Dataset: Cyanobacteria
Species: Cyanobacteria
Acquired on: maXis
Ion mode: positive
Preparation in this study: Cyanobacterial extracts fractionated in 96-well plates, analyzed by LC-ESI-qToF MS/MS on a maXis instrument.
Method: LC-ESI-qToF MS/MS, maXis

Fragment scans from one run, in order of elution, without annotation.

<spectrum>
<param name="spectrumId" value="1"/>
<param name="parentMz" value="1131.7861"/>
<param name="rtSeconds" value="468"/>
<mz_array>351.2563 741.4769 758.4805 760.3311 760.4549 760.6368 760.7446 760.9565 761.4552 761.9592 762.4656 762.9563 763.4717 763.9654 764.4594 767.9305 779.4359 780.4204</mz_array>
<intensity_array>2.82 3.84 2.11 2.01 100.00 2.96 2.72 93.80 71.73 31.13 6.36 5.78 10.88 3.57 2.89 2.14 2.65 3.47</intensity_array>
</spectrum>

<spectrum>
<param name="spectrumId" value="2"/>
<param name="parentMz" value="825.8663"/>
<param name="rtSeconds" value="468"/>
<mz_array>101.1195 149.0278 228.1150 294.1835 344.1866 368.1734 373.2159 375.2314 385.2016 391.2662 407.1346 407.2291 408.1750 425.2376 429.1662 447.1806 486.2927 517.3273 529.1298 636.3639 636.4586 651.3047 652.3146 653.3444 667.3035 668.2995 669.3135 671.3111 698.3564 741.4752 742.4870 763.4615 764.4725 779.4249 780.4309 781.4357</mz_array>
<intensity_array>3.50 3.86 3.64 3.50 3.72 3.72 3.86 4.30 3.79 4.08 3.64 8.16 3.86 6.92 11.15 6.05 3.57 4.30 3.57 12.54 3.64 8.38 6.78 3.57 22.01 11.37 4.08 5.32 4.23 15.67 4.81 100.00 9.62 34.11 8.45 6.05</intensity_array>
</spectrum>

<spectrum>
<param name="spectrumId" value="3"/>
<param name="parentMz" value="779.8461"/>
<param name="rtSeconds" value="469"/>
<mz_array>197.1697 228.0967 253.1520 284.0615 342.1296 351.2500 365.1747 380.3006 417.3096 427.1310 527.3092 551.3221 555.2798 562.8207 648.3683 649.3558 650.3633 652.3309 653.3396 653.4332 654.3362 655.3562 665.3593 666.3650 673.3517 684.2685 741.4634 742.4840 746.9566 767.9337 768.9395 775.4694 776.4726 776.7535 776.9658 777.4659</mz_array>
<intensity_array>9.95 9.95 6.63 6.48 6.32 6.32 7.43 9.16 7.11 6.95 6.32 7.43 6.01 7.27 19.75 25.27 9.95 100.00 30.81 6.16 13.59 7.27 10.27 10.90 6.95 6.95 6.16 11.22 7.90 10.90 13.74 9.00 38.87 7.11 6.63 29.23</intensity_array>
</spectrum>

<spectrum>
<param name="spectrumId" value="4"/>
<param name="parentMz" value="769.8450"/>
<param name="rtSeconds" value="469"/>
<mz_array>246.1114 247.1096 373.2111 637.3713 638.3714 639.3727 741.4766 764.4586 765.4687 766.4716 767.4730</mz_array>
<intensity_array>2.06 2.82 4.34 6.17 14.05 6.15 3.85 2.47 66.21 100.00 24.61</intensity_array>
</spectrum>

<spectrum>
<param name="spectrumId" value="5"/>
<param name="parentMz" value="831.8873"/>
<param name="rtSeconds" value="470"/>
<mz_array>636.3646 637.3656 763.4613 764.4641 765.4664 766.4731</mz_array>
<intensity_array>9.75 5.71 100.00 43.97 15.82 2.12</intensity_array>
</spectrum>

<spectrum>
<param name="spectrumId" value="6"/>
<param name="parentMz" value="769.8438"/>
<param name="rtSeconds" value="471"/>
<mz_array>218.1183 270.1092 351.2627 373.2097 374.2151 637.3681 638.3693 639.3680 741.4791 753.4786 764.4689 765.4668 765.5838 766.4697 767.4712</mz_array>
<intensity_array>2.77 2.01 2.29 3.93 2.59 3.70 11.44 5.96 2.80 3.38 2.94 69.24 2.40 100.00 26.34</intensity_array>
</spectrum>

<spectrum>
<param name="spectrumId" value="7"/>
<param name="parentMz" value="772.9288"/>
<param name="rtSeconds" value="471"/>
<mz_array>125.9181 149.1075 154.1568 156.1344 158.0996 179.0046 208.0318 210.1908 218.1168 246.1150 252.1870 270.1321 283.2066 314.1037 331.2007 350.9139 373.2091 411.2426 475.3515 507.2763 550.3109 579.2650 610.3810 634.3444 648.3622 649.3687 652.3309 661.8456 739.3240 741.4732 742.4893 753.4763 767.9654 769.4466 769.9377 770.4181</mz_array>
<intensity_array>16.92 11.43 10.99 10.11 10.55 10.55 9.89 11.43 16.26 20.65 12.74 14.28 11.65 10.77 33.62 10.33 27.03 10.33 11.21 11.65 11.21 10.33 10.55 13.62 100.00 47.02 18.68 10.55 10.99 43.29 40.87 25.05 11.43 17.36 31.64 17.80</intensity_array>
</spectrum>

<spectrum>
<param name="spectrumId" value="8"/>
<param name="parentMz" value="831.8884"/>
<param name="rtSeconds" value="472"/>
<mz_array>636.3607 637.3625 763.4617 764.4641 765.4681 766.4716</mz_array>
<intensity_array>13.23 4.16 100.00 40.41 12.57 2.25</intensity_array>
</spectrum>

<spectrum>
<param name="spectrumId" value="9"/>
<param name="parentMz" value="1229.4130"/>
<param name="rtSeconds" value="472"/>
<mz_array>637.3604 763.4603 764.4641 765.4633 766.4896 767.4707</mz_array>
<intensity_array>2.15 100.00 58.74 21.73 2.22 2.12</intensity_array>
</spectrum>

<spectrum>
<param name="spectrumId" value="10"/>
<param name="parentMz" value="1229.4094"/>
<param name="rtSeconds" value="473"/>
<mz_array>167.1053 281.0912 636.3514 763.4624 764.4641 765.4683 766.4706 767.4538</mz_array>
<intensity_array>2.24 2.11 2.51 100.00 40.16 11.47 5.58 2.42</intensity_array>
</spectrum>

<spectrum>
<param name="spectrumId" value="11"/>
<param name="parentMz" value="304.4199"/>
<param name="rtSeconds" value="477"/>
<mz_array>98.0696 105.0666 109.0998 121.0939 143.1483 147.1175 151.1092 157.1233 161.1301 163.1531 172.8590 175.0738 178.8559 189.1646 190.1634 193.1562 200.8579 202.0128 207.1734 237.1147 253.2164 254.2233 272.1049 302.1260</mz_array>
<intensity_array>16.79 21.47 19.91 18.75 16.40 24.22 14.06 23.82 14.84 15.23 14.45 14.45 19.53 15.23 19.91 18.35 16.40 17.18 100.00 22.25 70.29 16.01 14.45 14.84</intensity_array>
</spectrum>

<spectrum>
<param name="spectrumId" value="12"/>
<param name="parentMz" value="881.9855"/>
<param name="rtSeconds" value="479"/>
<mz_array>182.9963 227.1157 280.1657 300.1758 319.1642 357.9874 370.2000 384.2130 400.1400 429.2713 451.2408 463.2037 469.2706 477.1685 485.0850 524.3131 536.3311 538.3078 552.3173 575.2758 577.2292 594.3187 601.3482 609.3715 618.3579 620.7697 682.2939 684.4108 685.0043 696.4232 774.0125 809.5031 810.4958 818.2054 879.5905 880.3400</mz_array>
<intensity_array>31.97 41.01 45.92 35.25 33.60 44.27 35.25 36.08 35.25 31.97 40.16 35.25 45.92 33.60 34.43 33.60 36.88 60.64 36.08 38.53 32.80 36.08 42.62 34.43 34.43 33.60 32.80 37.71 32.80 68.03 34.43 87.75 100.00 54.12 33.60 35.25</intensity_array>
</spectrum>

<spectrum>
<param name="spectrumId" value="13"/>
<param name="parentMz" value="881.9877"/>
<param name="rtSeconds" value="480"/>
<mz_array>209.1531 231.0513 271.0264 301.2266 308.1438 313.2731 331.0918 351.2654 354.1950 370.1997 384.2144 445.1580 451.2571 456.2558 469.2589 479.2260 532.3109 538.3146 540.3051 557.2937 582.3772 597.3729 607.2872 635.2832 682.4053 682.5011 696.4144 697.4196 698.4262 764.4706 767.4827 809.5003 810.5104 811.5046 840.3890 878.7432</mz_array>
<intensity_array>30.69 30.69 36.36 26.14 26.14 27.26 25.00 24.43 26.14 39.76 39.76 27.83 32.95 24.43 40.91 28.41 31.26 51.14 24.43 25.57 50.00 26.71 24.43 26.14 64.76 25.57 100.00 46.58 32.95 25.57 24.43 38.64 69.90 42.05 27.83 24.43</intensity_array>
</spectrum>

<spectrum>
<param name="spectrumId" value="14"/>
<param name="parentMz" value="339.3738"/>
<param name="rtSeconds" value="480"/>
<mz_array>91.0573 109.1020 140.9644 187.1427 207.1209 237.2130 279.1907 280.1989 282.1371 282.2574 283.1439 296.1765 301.1381 316.1780 316.6876 319.2989 322.2387 337.1544 337.2055 337.3151 337.3736</mz_array>
<intensity_array>22.30 20.11 23.91 20.11 21.75 25.00 100.00 17.94 19.57 21.75 20.11 21.75 23.91 26.09 27.18 28.27 22.30 23.91 30.99 19.03 20.66</intensity_array>
</spectrum>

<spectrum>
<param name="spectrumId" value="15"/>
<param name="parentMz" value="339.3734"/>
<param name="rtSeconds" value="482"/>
<mz_array>147.0644 147.9972 149.1322 151.0945 157.9674 167.1391 179.1754 210.7645 211.7651 253.2566 261.1506 270.9214 277.7825 279.1935 280.1875 281.1985 293.2423 309.1777 319.1849 332.1894 337.0664 337.0992 337.1277 337.1979 337.2702 337.3132</mz_array>
<intensity_array>11.92 8.01 7.82 8.19 7.45 7.45 7.07 8.56 9.13 9.50 7.45 6.52 8.19 100.00 18.80 10.43 6.70 10.99 8.38 12.10 7.45 6.52 20.11 14.15 10.24 12.85</intensity_array>
</spectrum>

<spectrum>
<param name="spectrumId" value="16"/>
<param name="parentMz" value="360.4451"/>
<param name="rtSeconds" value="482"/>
<mz_array>59.0740 65.9570 97.1046 111.1124 112.0760 113.0968 122.0255 124.0190 126.0859 154.1250 155.1245 158.9567 170.1907 182.1491 197.1782 210.1847 224.0851 224.1971 224.7468 226.9405 229.1558 238.2221 238.2481 239.2381 240.2381 252.2280 265.2466 266.2463 267.9462 279.1936 299.9134 328.2665 329.2333 342.2445</mz_array>
<intensity_array>30.05 20.23 26.23 19.13 31.71 19.13 100.00 21.32 22.41 26.23 19.13 21.86 24.05 20.77 26.78 36.08 19.13 24.60 26.23 37.16 28.42 28.42 37.16 50.28 23.51 63.42 27.32 24.60 32.79 25.14 25.14 24.05 24.05 22.95</intensity_array>
</spectrum>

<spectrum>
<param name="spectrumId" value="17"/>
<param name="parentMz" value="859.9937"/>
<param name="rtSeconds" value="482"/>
<mz_array>100.1108 128.1052 129.1109 150.0897 156.0973 157.1108 168.1387 184.1713 189.1019 193.0844 204.1265 210.1440 238.1791 246.1046 263.1511 288.9177 300.2339 302.2126 304.1664 316.2262 317.2348 374.2452 415.2563 429.2664 429.2952 431.2773 432.2878 449.2557 472.7751 531.3882 681.5111 729.4857 748.4259 813.4133 831.5671 840.3912</mz_array>
<intensity_array>40.10 30.19 83.11 23.26 46.53 24.25 33.15 22.77 27.21 23.26 27.21 24.25 23.26 23.76 24.74 35.64 27.72 23.26 24.74 100.00 23.76 25.73 23.26 37.12 42.54 59.39 39.58 24.74 27.21 23.76 25.24 23.26 26.22 28.71 24.74 35.64</intensity_array>
</spectrum>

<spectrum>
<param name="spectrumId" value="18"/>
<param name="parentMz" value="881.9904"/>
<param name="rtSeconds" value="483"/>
<mz_array>384.2116 469.2691 538.3079 596.3635 682.4070 683.3972 696.4206 697.4224 809.5033 810.5070 811.5092</mz_array>
<intensity_array>18.45 15.73 19.47 13.01 17.76 18.78 100.00 34.28 65.17 31.91 13.58</intensity_array>
</spectrum>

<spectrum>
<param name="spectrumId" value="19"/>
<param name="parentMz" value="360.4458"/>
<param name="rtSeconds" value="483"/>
<mz_array>109.1021 112.0760 113.0780 122.0261 123.1139 124.0165 126.0910 127.1468 128.0683 140.1081 145.0898 151.1504 154.1199 155.1316 158.9363 188.1123 196.1900 224.2026 238.2187 239.2364 240.2341 245.2340 248.2436 252.2299 264.2069 264.8800 266.2466 280.2578 282.2799 295.2873 316.0709 342.2585 355.2094 356.4254 358.1478 358.3393</mz_array>
<intensity_array>18.21 14.13 28.63 91.47 15.62 15.99 24.54 14.88 18.21 20.82 15.62 16.73 39.41 20.45 17.10 14.88 14.13 26.39 15.62 100.00 20.08 14.13 16.36 24.91 15.24 14.13 29.76 23.06 15.99 25.65 17.85 16.36 20.45 19.71 14.13 14.13</intensity_array>
</spectrum>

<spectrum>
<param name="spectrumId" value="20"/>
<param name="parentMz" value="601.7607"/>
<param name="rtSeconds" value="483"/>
<mz_array>123.0656 127.1109 151.1113 177.1196 187.0741 194.9324 206.1050 223.8762 229.1011 239.0883 255.1022 272.1535 330.9099 333.1031 338.1660 347.1835 348.1534 382.2425 400.8590 419.7226 463.8958 469.8154 480.7021 501.1246 529.8700 587.8490 594.1950 599.0256 599.3243 599.4374</mz_array>
<intensity_array>67.28 92.75 94.56 63.62 65.44 87.25 92.75 78.19 92.75 78.19 89.06 83.62 65.44 81.81 74.56 69.09 72.75 65.44 81.81 63.62 70.91 67.28 85.44 83.62 74.56 63.62 69.09 85.44 90.87 100.00</intensity_array>
</spectrum>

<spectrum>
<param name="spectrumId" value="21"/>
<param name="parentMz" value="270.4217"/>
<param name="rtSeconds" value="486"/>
<mz_array>73.0982 95.0856 102.0908 111.1120 121.0995 140.1005 144.0800 147.0421 149.1311 149.1583 156.9631 160.1297 163.1481 167.1411 172.1711 181.1590 186.1823 189.1614 189.8708 193.0809 193.1196 195.1849 195.9027 205.1917 214.1160 219.1027 219.2082 220.2055 228.2372 233.2177 235.1724 237.2227 239.2233 244.9938 251.1944 268.1439</mz_array>
<intensity_array>33.05 31.35 38.12 38.12 44.91 29.64 36.44 34.73 30.51 37.28 30.51 44.04 38.12 37.28 30.51 38.12 32.19 32.19 34.73 33.05 32.19 45.75 44.91 29.64 33.05 46.59 100.00 36.44 33.05 32.19 33.05 66.92 29.64 32.19 29.64 48.29</intensity_array>
</spectrum>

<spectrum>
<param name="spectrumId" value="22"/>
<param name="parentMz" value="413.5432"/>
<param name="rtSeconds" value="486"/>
<mz_array>121.1066 123.1206 126.9493 147.0832 170.0473 171.1128 175.1100 183.1030 195.0682 195.0877 198.0361 200.0796 213.1651 215.0632 327.0715 328.0959 363.2267 368.2711 370.1236 371.2119 372.1692 380.1946 380.2218 390.2161 390.2538 390.7193 391.2184 391.7254 395.2052 397.9875 399.2109 399.7280 400.2293 410.7297 411.1693 411.2225</mz_array>
<intensity_array>15.80 15.20 13.37 12.76 14.89 13.67 15.20 13.67 13.67 14.89 14.28 13.07 15.20 12.76 14.28 15.49 30.99 16.71 13.07 13.07 15.80 22.49 13.37 100.00 13.98 81.75 26.73 17.33 15.20 13.98 16.11 13.98 13.98 13.07 31.60 14.58</intensity_array>
</spectrum>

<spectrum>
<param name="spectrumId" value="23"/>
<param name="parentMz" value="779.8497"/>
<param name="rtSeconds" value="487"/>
<mz_array>166.0445 203.1391 227.1254 246.1130 265.9525 268.0901 269.0177 327.1091 351.3047 359.0024 384.2633 387.2591 396.1953 401.2408 421.2681 432.2626 493.2271 513.3611 615.8040 647.4130 650.3783 651.3885 652.0534 652.3346 653.3380 654.3350 666.3726 711.9316 714.8438 720.2532 736.1938 742.4800 759.6447 776.4524 777.4749 777.9485</mz_array>
<intensity_array>3.08 3.01 3.08 3.85 2.94 4.90 3.64 3.15 3.85 3.50 3.01 2.94 2.94 3.08 3.71 3.29 3.22 3.50 3.85 3.92 22.53 16.87 3.22 26.38 4.27 3.22 4.90 3.22 3.99 3.36 3.01 3.22 3.50 9.66 100.00 3.71</intensity_array>
</spectrum>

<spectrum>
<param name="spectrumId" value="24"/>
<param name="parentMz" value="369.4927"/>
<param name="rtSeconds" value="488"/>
<mz_array>122.1027 133.0695 133.0993 178.9085 182.0598 183.0841 191.0102 195.1210 217.0372 219.9723 231.0956 239.1986 251.2112 256.0400 309.2370 310.2469 311.1889 312.1626 316.2437 326.3323 331.2284 339.6635 351.2898 367.1303 367.2744</mz_array>
<intensity_array>29.08 31.20 38.99 27.66 29.79 33.33 29.08 38.28 25.53 34.04 26.24 26.24 25.53 24.82 100.00 27.66 30.49 27.66 43.96 29.79 26.95 27.66 31.91 28.37 22.69</intensity_array>
</spectrum>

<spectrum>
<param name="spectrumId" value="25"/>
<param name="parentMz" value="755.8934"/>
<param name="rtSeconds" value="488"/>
<mz_array>66.9933 131.0802 135.1131 147.0807 153.1207 154.0898 156.0993 200.1077 218.1213 246.1567 262.1450 268.0999 274.1472 276.1594 331.1983 332.2257 337.1016 373.2139 403.2040 407.3054 425.3246 430.9151 508.3022 526.2845 529.3425 535.2655 537.2867 554.8466 586.3679 632.3298 633.3340 634.3539 732.8506 741.4843 742.4778 754.3293</mz_array>
<intensity_array>13.44 13.44 17.19 13.75 15.31 16.25 13.44 14.38 30.00 13.44 14.38 22.19 23.12 13.44 32.81 19.69 18.43 15.62 13.75 14.69 15.94 14.38 14.38 16.25 14.38 17.19 14.38 14.06 13.75 100.00 36.57 16.56 13.75 70.95 19.69 14.38</intensity_array>
</spectrum>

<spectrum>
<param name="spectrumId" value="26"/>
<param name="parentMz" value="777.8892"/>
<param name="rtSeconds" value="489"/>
<mz_array>173.0597 226.9594 237.1995 255.1017 268.0973 278.1703 293.2001 306.8846 348.3239 387.2553 395.1855 447.1841 449.0219 519.3286 538.2537 541.2646 553.3244 554.3155 554.8652 607.3851 647.3705 650.3764 651.3807 652.3340 652.3766 653.3408 653.3837 654.4025 664.3970 723.4229 751.4793 763.9827 774.4562 775.4006 775.4588 775.5737</mz_array>
<intensity_array>3.89 4.06 4.23 4.32 8.64 7.43 4.15 4.06 4.15 5.96 4.93 5.01 5.19 4.23 4.58 4.23 10.03 5.96 3.89 4.75 5.36 100.00 73.20 16.34 12.10 5.01 4.49 4.84 10.89 4.06 4.23 4.58 7.26 6.74 7.09 5.36</intensity_array>
</spectrum>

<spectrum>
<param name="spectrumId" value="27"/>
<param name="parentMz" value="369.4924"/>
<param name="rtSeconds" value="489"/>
<mz_array>161.1256 205.1545 217.1573 238.8756 301.1702 309.2033 309.2383 325.8292 327.2386 334.2327 367.2026 367.2769 367.3284</mz_array>
<intensity_array>80.42 78.25 80.42 97.82 95.65 89.12 80.42 97.82 84.77 76.07 82.60 71.72 100.00</intensity_array>
</spectrum>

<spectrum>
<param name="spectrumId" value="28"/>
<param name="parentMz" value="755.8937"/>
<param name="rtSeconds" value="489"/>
<mz_array>97.0630 192.1943 218.1145 226.9494 239.1309 242.1153 246.1103 274.1028 274.1352 276.1566 331.2013 345.2175 369.2074 369.2987 373.2069 411.1812 438.2938 448.8701 471.2990 487.3018 536.2770 555.1089 600.3739 632.3265 633.3337 634.3322 725.5596 733.4214 738.4474 741.4843 741.6885 742.4727 743.4994 752.4668 753.4625 754.3892</mz_array>
<intensity_array>12.44 12.94 22.14 17.41 11.19 10.94 17.41 10.70 18.16 31.59 20.15 13.93 10.94 14.67 19.90 11.94 12.44 11.19 11.69 12.19 11.19 11.44 13.93 100.00 23.88 15.17 11.44 11.69 13.43 36.82 11.94 26.61 10.94 11.19 10.94 12.44</intensity_array>
</spectrum>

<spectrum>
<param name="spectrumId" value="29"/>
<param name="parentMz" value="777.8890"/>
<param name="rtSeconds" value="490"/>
<mz_array>268.0924 270.1072 278.1774 279.1738 286.1014 292.1909 387.2608 388.2661 538.2463 553.3305 554.3239 555.3458 650.3777 651.3796 652.3831 653.3873 654.3846 663.4045 664.4055 775.4625</mz_array>
<intensity_array>4.61 2.59 3.96 2.14 3.45 3.60 4.29 2.14 2.98 5.95 3.75 2.11 100.00 35.14 7.77 6.10 2.35 3.78 4.61 2.74</intensity_array>
</spectrum>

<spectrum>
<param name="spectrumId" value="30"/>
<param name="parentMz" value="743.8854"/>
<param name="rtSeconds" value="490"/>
<mz_array>139.1131 200.1092 218.1174 220.1287 226.9495 228.1021 228.1320 228.1919 229.1023 246.1154 248.1238 262.1401 266.1454 278.1731 331.1992 332.2012 351.2749 369.2769 373.2472 375.2296 377.2064 391.2553 393.2465 505.2807 519.3441 519.3899 520.3481 531.3447 616.3932 617.3949 618.3984 629.4202 630.4129 723.4979 740.5025 741.4785</mz_array>
<intensity_array>4.18 3.54 9.21 3.61 5.60 8.43 3.54 3.75 3.82 8.43 10.13 7.43 4.04 7.65 6.38 5.60 3.68 5.17 4.96 4.39 3.61 3.90 3.97 6.23 6.59 3.90 5.17 4.25 100.00 43.91 7.65 4.53 4.67 3.75 4.46 61.98</intensity_array>
</spectrum>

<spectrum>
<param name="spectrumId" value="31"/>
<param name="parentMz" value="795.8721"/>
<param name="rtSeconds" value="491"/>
<mz_array>109.0973 174.0322 192.1723 226.9461 233.1568 235.1420 247.2379 275.1447 335.1391 346.2292 391.2605 414.1682 435.3124 442.2613 446.3152 461.3401 468.9092 479.3368 490.3151 537.2635 542.3994 545.2482 565.3042 581.3104 592.9190 612.3329 643.2936 645.8951 666.3579 679.3618 683.8082 692.3882 749.4092 777.4462 792.4199 793.4521</mz_array>
<intensity_array>18.34 17.02 21.39 19.64 17.46 19.21 19.21 17.02 20.51 17.89 18.34 17.02 18.77 19.21 17.02 19.21 24.88 30.55 31.87 17.89 18.77 20.51 18.77 20.08 25.74 24.44 19.21 21.82 24.44 18.34 19.64 19.21 33.61 37.11 17.46 100.00</intensity_array>
</spectrum>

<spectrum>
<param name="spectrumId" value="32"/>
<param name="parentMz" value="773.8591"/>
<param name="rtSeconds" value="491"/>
<mz_array>100.1092 211.1856 223.1402 226.9549 246.1129 268.0963 278.1702 345.2130 373.2250 387.2617 395.1943 458.2599 538.2570 553.3256 554.3339 646.3454 650.3770 651.3805 652.3878 663.4031 663.4407 664.4112 665.3851 755.4969 756.4924 771.4872</mz_array>
<intensity_array>2.43 2.34 2.03 3.46 2.06 3.06 3.57 2.03 2.03 9.38 4.66 2.52 2.52 4.92 3.20 2.00 100.00 20.04 6.89 5.06 2.75 2.17 2.32 3.34 4.06 4.32</intensity_array>
</spectrum>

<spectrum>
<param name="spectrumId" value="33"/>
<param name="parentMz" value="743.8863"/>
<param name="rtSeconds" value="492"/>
<mz_array>120.9862 130.1570 185.0952 218.1201 228.0972 246.1424 247.1221 248.1251 262.1429 266.1419 278.1647 331.1981 332.2103 334.1418 339.2777 360.2059 375.2170 409.2390 448.2929 474.3188 504.2672 519.3384 614.3680 616.3912 617.3953 618.4061 622.8249 630.4323 631.4036 632.3398 663.4065 714.6681 723.4979 740.4592 741.4127 741.4805</mz_array>
<intensity_array>5.96 5.18 5.67 11.63 6.94 4.98 4.88 11.82 7.91 4.98 10.36 6.84 4.98 5.08 6.64 4.78 7.62 4.78 4.69 5.76 5.28 5.08 5.18 100.00 46.10 16.80 5.18 8.60 8.70 4.98 4.88 5.37 4.98 6.64 5.08 43.95</intensity_array>
</spectrum>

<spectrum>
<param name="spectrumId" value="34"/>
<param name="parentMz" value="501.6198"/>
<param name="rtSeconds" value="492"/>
<mz_array>47.9198 105.0723 205.1232 226.9527 227.9517 272.0316 283.2596 339.2803 364.9339 368.9547 395.1030 424.2953 430.9068 440.2788 457.3488 459.2528 461.7975 463.1752 465.3745 485.3362 487.2228</mz_array>
<intensity_array>78.60 80.34 62.52 100.00 78.60 82.13 80.34 64.31 80.34 82.13 64.31 64.31 66.05 66.05 76.81 66.05 71.43 66.05 67.84 69.64 67.84</intensity_array>
</spectrum>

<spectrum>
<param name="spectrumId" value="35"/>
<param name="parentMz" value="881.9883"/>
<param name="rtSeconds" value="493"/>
<mz_array>122.0917 226.9510 231.9584 265.1420 273.1124 381.2195 382.2030 384.2088 387.2724 413.1526 414.9866 427.2760 429.3266 430.9100 435.3541 439.2067 451.3439 453.2099 467.2565 470.2891 471.3425 481.2381 545.2670 625.0566 682.4153 683.4464 696.4268 707.3207 750.4111 778.8868 780.3589 791.4865 810.5058 829.2272 849.0591 879.5084</mz_array>
<intensity_array>9.23 21.39 9.85 8.80 9.23 12.16 9.65 10.27 8.60 10.49 8.39 9.44 8.80 9.44 10.90 9.23 8.39 8.60 12.58 15.52 11.95 8.60 8.39 9.44 21.39 9.65 9.44 9.44 9.85 10.49 8.39 9.01 13.83 14.68 9.01 100.00</intensity_array>
</spectrum>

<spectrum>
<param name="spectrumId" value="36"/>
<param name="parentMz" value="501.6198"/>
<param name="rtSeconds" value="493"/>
<mz_array>46.9535 172.8688 226.9556 238.1076 260.0929 263.2308 271.0940 273.1847 291.1971 311.2290 317.1147 339.2787 365.2990 368.2444 377.8705 388.2636 442.3353 458.9460 459.3297 462.3579 482.1551 484.2938 484.3682 497.8156</mz_array>
<intensity_array>61.29 69.35 95.21 70.97 88.71 67.74 64.52 62.90 69.35 64.52 58.06 80.65 66.13 66.13 64.52 72.58 58.06 62.90 61.29 69.35 58.06 100.00 87.10 87.10</intensity_array>
</spectrum>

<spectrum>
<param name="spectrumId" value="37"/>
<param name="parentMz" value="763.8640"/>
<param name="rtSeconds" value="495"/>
<mz_array>205.0976 226.9503 245.0467 264.9217 269.0994 275.1415 278.1668 285.1582 298.1885 373.2488 395.1922 537.2822 539.3021 579.0822 632.3290 633.3223 634.3466 635.3488 636.3595 637.3668 638.3615 638.4133 648.4261 649.3836 650.3950 651.3045 719.7836 734.1386 740.9034 746.8672 750.1495 759.4298 760.3326 760.4290 761.4418 761.5314</mz_array>
<intensity_array>8.03 7.46 7.75 7.60 7.17 7.17 14.49 7.75 8.18 14.92 10.62 12.19 8.46 6.88 11.62 15.35 40.74 25.39 80.89 58.25 16.79 9.47 8.03 9.33 17.22 6.88 7.32 7.03 6.88 7.32 7.17 18.93 8.18 80.75 100.00 10.76</intensity_array>
</spectrum>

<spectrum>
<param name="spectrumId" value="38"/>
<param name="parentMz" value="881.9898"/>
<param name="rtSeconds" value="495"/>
<mz_array>133.0810 223.1144 226.9496 256.1579 268.0918 273.1381 315.0384 343.2408 348.8777 357.2291 405.2522 429.9039 437.2358 455.2443 456.2477 457.2469 462.2638 493.2758 507.2666 508.3337 538.3071 565.3281 574.1422 596.3105 596.3834 682.4079 683.4111 683.4495 696.4108 753.9525 807.4791 809.4988 839.6816 850.5090 863.6262 879.5065</mz_array>
<intensity_array>13.28 16.39 12.43 11.30 12.15 19.21 11.30 13.57 11.86 12.15 13.57 12.15 17.52 25.14 12.43 13.28 12.71 11.58 11.02 13.28 11.58 11.58 12.15 11.58 13.85 14.41 15.26 21.18 12.99 11.58 11.30 25.42 12.43 14.41 14.70 100.00</intensity_array>
</spectrum>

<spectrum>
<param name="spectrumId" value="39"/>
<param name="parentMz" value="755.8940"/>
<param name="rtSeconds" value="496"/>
<mz_array>109.0964 153.1265 192.1779 218.1178 224.1995 228.1046 229.1017 242.2136 246.1106 262.1417 276.1539 331.2007 331.2931 332.2081 345.2194 373.2119 374.2108 383.2931 402.2618 432.2710 436.0310 487.3128 504.3043 505.3114 529.3987 600.3895 628.3873 629.3995 632.3306 633.3306 634.3499 727.5037 738.4583 742.4948 752.4492 754.3779</mz_array>
<intensity_array>16.57 32.85 21.43 30.85 22.56 19.43 23.14 23.71 28.27 53.69 22.28 68.28 16.00 21.43 22.56 45.72 27.72 25.71 16.57 16.29 17.43 20.56 48.85 37.15 22.28 18.28 33.70 21.71 100.00 33.13 24.56 17.14 25.42 24.29 20.00 24.29</intensity_array>
</spectrum>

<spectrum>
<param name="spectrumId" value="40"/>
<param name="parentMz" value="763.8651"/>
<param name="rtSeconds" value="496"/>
<mz_array>163.8954 167.1282 226.9474 261.1335 268.0914 278.1735 286.1097 331.1736 358.2263 374.2584 391.2610 426.2732 450.2583 454.2355 492.8841 510.2644 524.2405 537.2776 539.3039 539.4103 620.3995 628.8625 632.3190 633.3312 634.3459 635.3422 636.3611 637.3666 638.3718 648.3674 650.3749 743.4944 759.4564 760.4314 760.5939 761.4426</mz_array>
<intensity_array>8.75 6.93 6.93 7.26 8.25 10.40 11.22 6.60 8.75 7.92 6.60 7.59 8.42 6.77 6.77 8.25 13.37 8.25 8.42 7.10 8.08 7.10 8.92 14.03 23.94 8.92 100.00 53.79 11.88 9.41 9.57 8.59 9.74 44.88 8.25 57.27</intensity_array>
</spectrum>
